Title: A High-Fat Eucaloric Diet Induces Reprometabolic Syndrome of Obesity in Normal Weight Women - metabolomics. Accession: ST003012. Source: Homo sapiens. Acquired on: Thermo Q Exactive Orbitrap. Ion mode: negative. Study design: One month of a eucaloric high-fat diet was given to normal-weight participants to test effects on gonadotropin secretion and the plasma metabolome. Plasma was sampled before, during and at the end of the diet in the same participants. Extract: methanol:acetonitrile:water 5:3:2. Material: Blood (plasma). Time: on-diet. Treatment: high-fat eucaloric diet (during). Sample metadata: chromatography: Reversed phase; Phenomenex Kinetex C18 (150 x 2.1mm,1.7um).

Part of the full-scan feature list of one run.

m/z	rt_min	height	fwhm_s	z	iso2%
264.952	0.52	1.9e5	1	-	-
94.039	0.52	1.7e5	2	-	-
107.029	0.52	1.7e5	3	-	-
259.058	0.52	1.5e5	3	-	-
170.069	0.52	1.5e5	3	-	-
255.048	0.52	1.4e5	2	-	-
70.677	0.52	1.1e5	2	-	-
176.992	0.52	3.9e5	3	-	-
173.056	0.52	3.5e5	2	-	-
283.043	0.52	3.4e5	2	-	-
130.050	0.52	3.3e5	2	-	-
129.018	0.52	3.1e5	3	-	-
391.009	0.52	3.1e5	3	-	-
229.083	0.52	2.8e5	3	-	-
661.066	0.52	2.6e5	3	1	96
147.029	0.52	2.5e5	5	-	-
224.065	0.52	2.5e5	2	-	-
85.028	0.52	2.2e5	3	-	-
207.014	0.52	1.4e5	2	-	-
115.002	0.52	1.3e5	3	-	-
69.015	0.52	1.3e5	2	-	-
176.999	0.52	1.1e5	4	-	-
951.158	0.53	2.7e5	3	-	-
426.023	0.53	2.3e5	2	-	-
634.091	0.53	2.1e5	2	-	-
563.116	0.53	1.9e5	2	-	-
719.095	0.53	1.7e5	2	-	-
180.498	0.53	2.8e5	5	-	-
462.069	0.53	2.2e5	3	-	-
757.043	0.53	2.1e5	2	-	-
247.057	0.53	1.8e5	5	-	-
172.829	0.53	1.5e5	2	-	-
259.014	0.53	1.4e5	1	-	-
174.946	0.54	1.6e5	4	-	-
70.945	0.54	4.3e5	2	-	-
84.008	0.54	3.7e5	7	-	-
411.031	0.54	3.6e5	2	-	-
170.832	0.54	2.9e5	3	-	-
200.973	0.54	2.6e5	5	-	-
772.009	0.54	2.1e5	2	-	-
378.019	0.54	1.7e5	2	-	-
786.975	0.54	1.6e5	2	-	-
368.986	0.54	1.5e5	4	-	-
313.065	0.54	1.5e5	2	-	-
123.019	0.54	1.4e5	4	-	-
727.978	0.54	1.3e5	4	-	-
351.977	0.54	1.3e5	4	-	-
134.035	0.54	1.3e5	2	-	-
176.935	0.54	1.2e5	4	-	-
446.976	0.54	1.1e5	1	-	-
692.006	0.54	9.7e4	4	-	-
335.036	0.54	9.7e4	2	-	-
82.970	0.55	3.8e5	3	-	-
444.981	0.55	2.6e5	2	-	-
148.863	0.55	2.5e5	2	-	-
206.869	0.55	2.3e5	2	-	-
194.946	0.55	2.1e5	3	-	-
208.867	0.55	1.7e5	2	-	-
161.011	0.55	1.4e5	4	-	-
112.039	0.55	1.0e5	2	-	-
441.973	0.55	1.6e5	3	-	-
98.973	0.55	1.1e5	4	-	-
149.011	0.55	1.0e5	3	-	-
190.038	0.55	8.3e4	2	-	-
184.942	0.55	8.0e4	3	-	-
166.061	0.55	7.8e4	5	-	-
729.980	0.55	7.3e4	3	-	-
458.996	0.55	6.2e4	2	-	-
158.962	0.55	5.7e4	3	-	-
342.988	0.56	4.2e5	5	-	-
199.969	0.56	4.2e5	4	-	-
301.983	0.56	4.1e5	3	-	-
340.001	0.56	3.5e5	4	-	-
217.083	0.56	3.3e5	5	-	-
185.949	0.56	3.3e5	4	-	-
274.105	0.56	2.9e5	3	-	-
226.976	0.56	2.8e5	4	-	-
299.986	0.56	2.7e5	2	-	-
290.994	0.56	2.6e5	3	-	-
227.984	0.56	2.4e5	6	-	-
356.983	0.56	2.1e5	3	-	-
156.983	0.56	1.8e5	4	-	-
460.993	0.56	1.6e5	2	-	-
395.967	0.56	1.6e5	2	-	-
445.979	0.56	1.5e5	3	-	-
305.977	0.56	1.4e5	2	-	-
149.045	0.56	1.4e5	3	-	-
331.481	0.56	1.3e5	2	-	-
91.965	0.56	9.6e4	2	-	-
358.980	0.56	8.0e4	2	-	-
189.051	0.56	7.8e4	2	-	-
174.860	0.56	7.3e4	2	-	-
292.991	0.56	5.1e4	2	-	-
248.979	0.56	3.9e5	3	-	-
303.980	0.56	3.6e5	3	-	-
250.976	0.56	3.2e5	3	-	-
256.016	0.56	3.0e5	5	-	-
123.948	0.56	2.8e5	3	-	-
125.945	0.56	2.4e5	3	-	-
354.986	0.56	2.2e5	2	-	-
329.483	0.56	2.2e5	2	-	-
328.485	0.56	2.0e5	2	-	-
432.976	0.56	1.8e5	3	-	-
108.918	0.56	1.8e5	2	-	-
409.986	0.56	1.5e5	2	-	-
74.939	0.56	1.4e5	3	-	-
355.985	0.56	1.4e5	2	-	-
252.974	0.56	1.4e5	2	-	-
407.990	0.56	1.3e5	2	-	-
131.001	0.56	1.3e5	4	-	-
464.986	0.56	1.2e5	2	-	-
159.844	0.56	1.2e5	2	-	-
161.841	0.56	1.1e5	3	-	-
417.946	0.56	1.1e5	2	-	-
180.859	0.56	1.1e5	3	-	-
172.027	0.56	1.1e5	3	-	-
487.976	0.56	8.2e4	3	-	-
192.889	0.56	7.3e4	2	-	-
245.043	0.56	6.3e4	3	-	-
80.915	0.57	4.2e5	4	-	-
144.969	0.57	3.9e5	3	-	-
78.917	0.57	3.9e5	4	-	-
246.982	0.57	2.8e5	3	-	-
164.835	0.57	2.4e5	2	-	-
415.948	0.57	1.9e5	2	-	-
106.921	0.57	1.7e5	2	-	-
330.482	0.57	1.7e5	2	-	-
193.035	0.57	1.3e5	4	-	-
224.007	0.57	1.2e5	2	-	-
171.040	0.57	1.1e5	4	-	-
357.982	0.57	1.1e5	2	-	-
411.984	0.57	8.7e4	3	-	-
177.859	0.57	8.5e4	2	-	-
124.990	0.57	8.3e4	3	-	-
208.934	0.57	6.7e4	2	-	-
173.842	0.57	5.1e4	2	-	-
164.839	0.57	3.9e5	2	-	-
182.031	0.57	2.3e5	2	-	-
221.012	0.57	2.1e5	2	-	-
165.040	0.57	2.1e5	3	-	-
286.026	0.57	2.0e5	2	-	-
462.990	0.57	1.6e5	3	-	-
434.973	0.57	1.4e5	2	-	-
346.056	0.57	1.4e5	1	-	-
167.996	0.57	1.4e5	3	-	-
200.931	0.57	1.4e5	1	-	-
728.980	0.57	1.3e5	4	-	-
151.873	0.57	1.2e5	4	-	-
248.880	0.57	1.0e5	1	-	-
116.003	0.57	9.7e4	2	-	-
485.979	0.57	7.8e4	3	-	-
152.001	0.57	7.0e4	4	-	-
173.081	0.57	6.9e4	3	-	-
176.928	0.57	6.8e4	2	-	-
382.487	0.57	6.7e4	2	-	-
162.040	0.57	6.4e4	3	-	-
178.858	0.57	6.3e4	2	-	-
105.018	0.58	3.9e5	2	-	-
154.927	0.58	3.6e5	3	-	-
128.891	0.58	3.5e5	2	-	-
130.888	0.58	3.4e5	2	-	-
111.019	0.58	3.0e5	5	-	-
760.952	0.58	2.9e5	3	1	59
154.868	0.58	2.8e5	4	-	-
114.018	0.58	2.4e5	10	-	-
102.018	0.58	2.4e5	7	-	-
160.061	0.58	1.8e5	3	-	-
152.046	0.58	1.7e5	5	-	-
463.954	0.58	1.7e5	2	-	-
132.885	0.58	1.6e5	2	-	-
156.865	0.58	1.6e5	4	-	-
96.921	0.58	1.6e5	2	-	-
176.836	0.58	1.5e5	3	-	-
126.997	0.58	1.4e5	2	-	-
252.881	0.58	1.4e5	2	-	-
140.011	0.58	1.4e5	1	-	-
156.924	0.58	1.3e5	3	-	-
369.984	0.58	1.3e5	3	-	-
250.880	0.58	1.2e5	1	-	-
368.834	0.58	1.2e5	2	-	-
366.986	0.58	1.0e5	2	-	-
246.882	0.58	1.0e5	2	-	-
138.030	0.58	9.9e4	6	-	-
249.881	0.58	9.5e4	2	-	-
461.007	0.58	9.5e4	3	-	-
693.006	0.58	8.3e4	5	-	-
335.982	0.58	7.9e4	2	-	-
189.040	0.58	7.9e4	2	-	-
198.934	0.58	7.7e4	2	-	-
441.925	0.58	7.7e4	2	-	-
84.019	0.58	6.8e4	4	-	-
168.831	0.58	6.3e4	2	-	-
182.056	0.58	5.7e4	2	-	-
142.025	0.58	5.2e4	3	-	-
379.024	0.58	5.1e4	1	-	-
136.051	0.58	3.5e5	7	-	-
166.012	0.58	3.4e5	2	-	-
688.998	0.58	3.4e5	4	1	-
125.034	0.58	3.2e5	6	-	-
91.002	0.58	3.1e5	3	-	-
244.968	0.58	3.0e5	2	-	-
204.994	0.58	2.8e5	1	-	-
199.010	0.58	2.7e5	2	-	-
112.998	0.58	2.7e5	2	-	-
349.006	0.58	2.4e5	3	-	-
157.862	0.58	2.3e5	4	-	-
206.031	0.58	2.2e5	1	-	-
201.802	0.58	2.0e5	2	-	-
110.023	0.58	1.9e5	3	-	-
124.014	0.58	1.9e5	2	-	-
129.029	0.58	1.9e5	7	-	-
121.013	0.58	1.8e5	2	-	-
173.962	0.58	1.7e5	2	-	-
710.980	0.58	1.7e5	2	-	-
134.035	0.58	1.5e5	4	-	-
181.000	0.58	1.4e5	2	-	-
90.018	0.58	1.4e5	3	-	-
163.839	0.58	1.2e5	3	-	-
142.050	0.58	1.1e5	2	-	-
165.837	0.58	1.0e5	3	-	-
112.014	0.58	9.7e4	2	-	-
96.019	0.58	8.6e4	3	-	-
139.025	0.58	7.7e4	2	-	-
722.979	0.58	7.4e4	2	-	-
147.065	0.58	7.4e4	2	-	-
210.931	0.58	7.3e4	2	-	-
152.936	0.58	7.2e4	1	-	-
126.018	0.58	7.0e4	5	-	-
201.051	0.58	6.8e4	2	-	-
330.016	0.58	5.8e4	2	-	-
80.024	0.58	5.3e4	2	-	-
479.898	0.58	4.9e4	2	-	-
187.041	0.59	3.9e5	2	-	-
224.979	0.59	3.0e5	1	-	-
99.924	0.59	3.0e5	2	-	-
266.947	0.59	2.9e5	1	-	-
155.951	0.59	2.3e5	2	-	-
137.873	0.59	2.2e5	2	-	-
108.019	0.59	2.0e5	10	-	-
98.965	0.59	1.8e5	2	-	-
241.974	0.59	1.6e5	2	-	-
139.870	0.59	1.3e5	3	-	-
186.045	0.59	1.2e5	2	-	-
257.984	0.59	9.9e4	1	-	-
443.921	0.59	9.6e4	2	-	-
459.912	0.59	8.3e4	2	-	-
118.013	0.59	5.2e4	3	-	-
293.993	0.59	4.3e4	2	-	-
132.899	0.60	3.8e5	2	-	-
135.970	0.60	3.3e5	2	-	-
150.889	0.60	3.1e5	2	-	-
127.000	0.60	3.0e5	1	-	-
107.024	0.60	2.9e5	5	-	-
201.038	0.60	2.2e5	1	-	-
234.976	0.60	1.9e5	2	-	-
187.009	0.60	1.9e5	2	-	-
201.025	0.60	1.9e5	2	-	-
260.024	0.60	1.8e5	1	-	-
148.051	0.60	1.7e5	3	-	-
148.979	0.60	1.6e5	1	-	-
157.011	0.60	1.6e5	1	-	-
171.027	0.60	1.6e5	1	-	-
165.004	0.60	1.5e5	1	-	-
100.003	0.60	1.5e5	11	-	-
172.946	0.60	1.4e5	2	-	-
118.898	0.60	1.3e5	1	-	-
143.045	0.60	1.3e5	4	-	-
138.889	0.60	1.0e5	1	-	-
189.988	0.60	9.6e4	2	-	-
126.030	0.60	9.0e4	5	-	-
189.087	0.60	8.7e4	2	-	-
215.936	0.60	8.4e4	2	-	-
169.951	0.60	8.0e4	1	-	-
343.047	0.60	6.9e4	1	-	-
225.049	0.60	5.8e4	1	-	-
111.055	0.60	5.6e4	2	-	-
126.055	0.60	5.4e4	2	-	-
634.998	0.60	5.4e4	2	-	-
215.010	0.60	5.4e4	1	-	-
186.059	0.60	4.9e4	2	-	-
236.971	0.60	4.5e4	1	-	-
220.960	0.60	4.0e4	1	-	-
104.024	0.60	2.9e4	2	-	-
73.028	0.60	2.7e5	3	-	-
177.033	0.60	2.0e5	1	-	-
112.984	0.60	1.9e5	1	-	-
187.097	0.60	1.9e5	1	-	-
181.050	0.60	1.8e5	1	-	-
220.028	0.60	1.1e5	1	-	-
159.893	0.60	1.0e5	53	-	-
198.028	0.60	1.0e5	1	-	-
383.987	0.60	8.0e4	1	-	-
376.022	0.60	7.8e4	1	-	-
124.039	0.60	5.6e4	1	-	-
152.938	0.60	4.6e4	1	-	-
321.966	0.61	4.2e5	3	-	-
255.088	0.61	2.7e5	1	-	-
100.998	0.61	2.5e5	1	-	-
323.964	0.61	1.4e5	3	-	-
144.011	0.61	1.2e5	1	-	-
156.894	0.61	9.9e4	52	-	-
630.992	0.61	9.6e4	2	-	-
164.895	0.61	7.2e4	53	-	-
161.893	0.61	7.0e4	52	-	-
100.984	0.61	6.1e4	1	-	-
84.989	0.61	6.1e4	2	-	-
173.957	0.61	3.6e4	1	-	-
66.008	0.61	3.1e4	3	-	-
240.871	0.61	2.9e4	1	-	-
172.957	0.61	3.3e5	2	-	-
346.011	0.61	3.3e5	8	-	-
194.905	0.61	1.6e5	2	-	-
383.967	0.61	1.4e5	4	-	-
331.995	0.61	1.4e5	9	-	-
260.999	0.61	1.2e5	1	-	-
244.998	0.61	8.2e4	1	-	-
526.014	0.61	5.7e4	1	-	-
150.022	0.61	4.8e4	1	-	-
462.070	0.61	4.3e4	2	-	-
154.946	0.61	4.3e4	2	-	-
573.995	0.61	3.6e4	2	-	-
285.973	0.61	2.7e4	3	-	-
302.993	0.62	3.1e4	4	-	-
121.028	0.63	3.1e5	5	-	-
418.043	0.63	6.2e4	1	-	-
230.992	0.63	4.5e4	2	-	-
253.032	0.63	3.9e4	3	-	-
203.020	0.63	2.4e5	2	-	-
167.043	0.63	2.4e5	3	-	-
243.039	0.63	1.5e5	2	-	-
411.005	0.63	1.4e5	2	-	-
292.059	0.63	8.7e4	1	-	-
205.017	0.63	7.5e4	2	-	-
391.032	0.63	6.3e4	2	-	-
79.956	0.63	6.2e4	3	-	-
274.141	0.63	5.9e4	3	-	-
249.021	0.63	4.8e4	1	-	-
265.021	0.63	4.5e4	2	-	-
114.038	0.63	2.9e4	4	-	-
214.048	0.63	2.5e4	1	-	-
304.071	0.64	3.3e5	2	-	-
313.113	0.64	2.5e5	2	-	-
146.058	0.64	2.3e5	2	-	-
323.110	0.64	2.2e5	2	-	-
120.011	0.64	1.7e5	2	-	-
241.999	0.64	1.3e5	8	-	-
213.049	0.64	1.1e5	2	-	-
355.136	0.64	7.0e4	3	-	-
168.066	0.64	5.2e4	2	-	-
375.037	0.64	4.7e4	2	-	-
112.003	0.64	4.3e4	4	-	-
144.029	0.64	4.1e4	3	-	-
267.072	0.64	3.4e4	2	-	-
286.006	0.64	3.3e4	5	-	-
405.048	0.64	3.2e4	2	-	-
550.047	0.64	2.6e4	1	-	-
311.110	0.64	4.2e5	2	-	-
254.088	0.64	4.0e5	2	-	-
159.029	0.64	3.6e5	2	-	-
175.024	0.64	3.4e5	2	-	-
117.018	0.64	3.2e5	2	-	-
213.017	0.64	3.1e5	2	-	-
95.012	0.64	3.0e5	2	-	-
125.023	0.64	2.7e5	2	-	-
223.046	0.64	2.7e5	2	-	-
304.000	0.64	2.4e5	7	-	-
193.035	0.64	2.2e5	2	-	-
357.104	0.64	1.6e5	1	-	-
141.018	0.64	1.5e5	2	-	-
247.023	0.64	1.4e5	2	-	-
237.061	0.64	1.4e5	2	-	-
300.076	0.64	1.3e5	1	-	-
99.007	0.64	1.3e5	2	-	-
83.012	0.64	1.2e5	2	-	-
299.098	0.64	1.2e5	2	-	-
159.077	0.64	1.2e5	2	-	-
222.062	0.64	1.1e5	2	-	-
353.561	0.64	9.9e4	1	-	-
271.067	0.64	9.0e4	2	-	-
344.075	0.64	8.8e4	1	-	-
254.044	0.64	8.7e4	1	-	-
218.067	0.64	8.6e4	2	-	-
434.107	0.64	8.0e4	1	-	-
147.029	0.64	6.9e4	2	-	-
226.057	0.64	6.9e4	2	-	-
97.028	0.64	6.6e4	2	-	-
347.108	0.64	6.4e4	2	-	-
99.044	0.64	6.1e4	5	-	-
461.086	0.64	6.0e4	1	-	-
307.115	0.64	5.8e4	2	-	-
316.117	0.64	5.7e4	1	-	-
321.081	0.64	5.2e4	3	-	-
107.034	0.64	5.2e4	4	-	-
170.043	0.64	5.0e4	2	-	-
296.099	0.64	4.5e4	2	-	-
382.980	0.64	3.7e4	9	-	-
282.083	0.64	3.5e4	1	-	-
178.050	0.65	3.1e5	1	-	-
282.120	0.65	1.5e5	2	-	-
381.102	0.65	7.0e4	3	-	-
